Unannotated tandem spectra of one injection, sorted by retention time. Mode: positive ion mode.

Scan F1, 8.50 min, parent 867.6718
353.268|4
361.319|3
385.797|3
411.287|3
446.700|3
537.263|3
537.393|100
537.480|4
538.398|39
538.461|3
539.396|10
539.483|4
704.593|3
804.478|3

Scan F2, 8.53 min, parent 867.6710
184.077|9
256.172|8
273.144|8
350.265|13
353.315|6
377.270|8
379.278|16
395.292|7
413.212|7
513.405|7
530.668|8
537.392|100
538.395|46
539.393|14

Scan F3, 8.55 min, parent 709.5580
184.073|11
289.720|5
305.243|5
349.212|6
349.275|6
350.220|8
350.278|8
351.252|16
352.260|9
353.266|100
354.269|18
379.282|82
380.284|23
381.286|10

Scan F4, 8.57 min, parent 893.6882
379.290|3
537.396|100
538.400|38
539.394|14
540.477|3

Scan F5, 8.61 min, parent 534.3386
89.007|9
115.024|12
143.017|15
144.021|5
161.029|5
222.109|17
363.226|6
367.154|5
399.854|5
401.362|5
422.213|29
423.213|9
478.274|7
534.340|100

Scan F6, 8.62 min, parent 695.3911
186.048|9
245.036|9
287.076|9
325.207|16
335.292|8
337.163|28
338.167|11
339.168|14
343.219|12
379.278|15
386.297|8
653.354|8
693.370|10
695.392|100

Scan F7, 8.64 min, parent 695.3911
189.004|18
225.038|27
229.033|20
257.115|18
337.169|83
337.225|18
338.168|25
339.158|45
340.158|19
341.163|24
343.217|21
379.284|24
380.282|22
695.389|100

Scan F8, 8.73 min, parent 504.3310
140.068|11
151.077|11
163.111|10
181.123|21
197.080|17
236.126|20
237.138|12
332.227|12
335.267|15
392.207|32
425.183|11
444.307|11
502.384|16
504.329|100

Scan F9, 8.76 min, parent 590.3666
88.873|15
121.068|16
223.102|14
232.137|14
234.153|17
262.148|31
280.151|29
319.266|15
418.218|15
478.246|19
530.344|39
531.351|23
532.373|17
590.367|100

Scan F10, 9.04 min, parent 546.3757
122.059|14
133.072|16
224.092|13
225.077|28
228.095|14
267.120|13
276.157|22
287.198|15
294.108|13
434.249|41
435.259|24
489.320|51
523.995|13
546.377|100

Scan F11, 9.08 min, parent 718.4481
184.074|65
185.075|14
186.092|9
247.025|9
264.262|11
301.210|10
352.173|11
546.308|14
599.431|8
606.320|13
658.429|18
659.433|11
715.454|18
718.450|100

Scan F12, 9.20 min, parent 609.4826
193.151|10
234.151|13
255.133|11
265.097|13
281.144|12
305.147|15
308.151|17
327.226|100
328.232|14
341.219|10
411.470|10
438.286|12
549.364|12
607.373|18

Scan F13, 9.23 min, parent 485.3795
97.981|15
118.975|12
127.014|10
155.011|11
181.083|11
188.956|15
221.133|11
267.121|13
270.258|14
311.103|13
375.039|13
423.226|13
483.369|23
485.378|100

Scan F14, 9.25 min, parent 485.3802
95.083|6
138.999|7
150.052|7
219.133|7
223.094|6
228.143|7
237.190|6
290.946|6
315.977|6
343.310|7
393.370|8
407.198|7
483.405|11
485.383|100

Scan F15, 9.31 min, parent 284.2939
95.087|11
100.082|17
115.963|12
116.107|22
130.127|12
134.099|11
141.066|8
187.186|11
202.862|11
225.165|12
240.234|12
249.905|9
266.283|9
284.292|100

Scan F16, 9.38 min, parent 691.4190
54.897|11
71.012|9
104.104|17
125.000|9
151.115|10
184.074|100
186.122|10
282.291|9
381.320|9
385.236|12
435.309|10
446.255|9
689.435|11
691.416|67

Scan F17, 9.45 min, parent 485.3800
143.092|5
167.049|7
228.230|6
239.111|6
255.216|6
262.247|6
271.066|6
321.999|6
342.309|6
366.279|8
369.241|6
372.349|7
460.372|6
485.382|100

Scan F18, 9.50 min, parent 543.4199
110.059|12
137.053|11
155.068|11
166.192|12
183.065|15
240.117|11
241.125|11
258.132|14
266.273|11
363.946|11
370.265|15
482.391|14
523.544|11
543.421|100

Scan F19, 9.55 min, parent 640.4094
87.046|16
200.119|13
211.097|22
229.144|17
238.118|12
258.168|12
267.088|14
313.248|12
319.216|15
417.247|16
458.278|13
637.400|32
638.394|13
640.409|100

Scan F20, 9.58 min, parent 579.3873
156.045|12
158.070|12
175.142|14
216.923|11
219.045|13
222.204|12
246.108|11
400.212|12
450.392|11
451.308|11
576.470|11
577.372|72
577.465|14
579.384|100

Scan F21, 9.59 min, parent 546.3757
161.065|9
163.073|11
165.052|21
183.066|33
220.102|9
376.190|8
377.194|8
433.240|9
434.249|21
489.313|12
543.419|10
543.462|9
544.360|17
546.373|100

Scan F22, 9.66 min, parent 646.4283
208.064|15
223.095|15
234.144|32
262.147|12
263.145|10
278.144|11
280.157|14
394.102|10
474.277|27
534.302|12
586.400|15
589.376|13
644.412|30
646.426|100

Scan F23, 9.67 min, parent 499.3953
131.092|13
133.100|11
184.071|12
196.107|12
220.869|11
221.221|16
253.886|12
260.716|12
316.012|13
360.378|12
372.175|11
424.828|12
433.261|14
499.395|100

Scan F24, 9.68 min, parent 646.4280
207.137|5
223.093|10
234.153|7
235.151|8
262.142|9
280.154|9
362.153|6
474.277|5
534.298|17
586.406|21
587.403|5
589.370|5
644.409|9
646.428|100

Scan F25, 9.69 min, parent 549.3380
181.051|35
183.063|97
201.071|43
223.122|49
293.171|100
294.174|39
377.191|62
391.274|32
437.217|54
489.312|84
490.318|45
546.376|46
547.380|45
549.337|77

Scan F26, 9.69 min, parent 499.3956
149.023|9
152.065|9
153.054|8
165.122|8
184.073|15
198.993|9
210.146|8
325.205|10
361.107|8
390.272|9
418.237|7
431.005|8
457.281|8
499.397|100

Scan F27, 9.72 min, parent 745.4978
95.071|13
131.072|13
184.074|44
213.220|13
223.094|18
249.142|14
311.111|15
491.348|16
551.365|23
553.369|15
663.493|51
685.478|57
686.483|24
745.495|100

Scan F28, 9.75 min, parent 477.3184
131.038|12
145.109|15
153.056|28
153.099|12
253.067|13
264.860|10
293.172|14
311.286|11
319.254|10
365.191|57
365.248|10
366.205|11
421.370|11
477.320|100

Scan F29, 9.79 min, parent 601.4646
80.954|9
90.063|8
124.088|9
127.073|8
143.112|8
145.104|8
189.103|8
195.121|8
209.153|8
213.105|9
251.123|8
284.262|10
559.751|8
601.465|100

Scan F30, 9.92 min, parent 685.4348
90.976|7
184.074|11
193.173|7
245.133|6
294.220|8
295.128|8
343.178|6
413.266|8
414.266|7
477.313|8
526.304|7
541.299|6
683.480|6
685.434|100

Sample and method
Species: Mus musculus
MS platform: maXis
Health: healthy
Method: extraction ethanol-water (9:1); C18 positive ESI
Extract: ethanol-water (9:1)
Sex: female
Genotype: specific pathogen free
Title: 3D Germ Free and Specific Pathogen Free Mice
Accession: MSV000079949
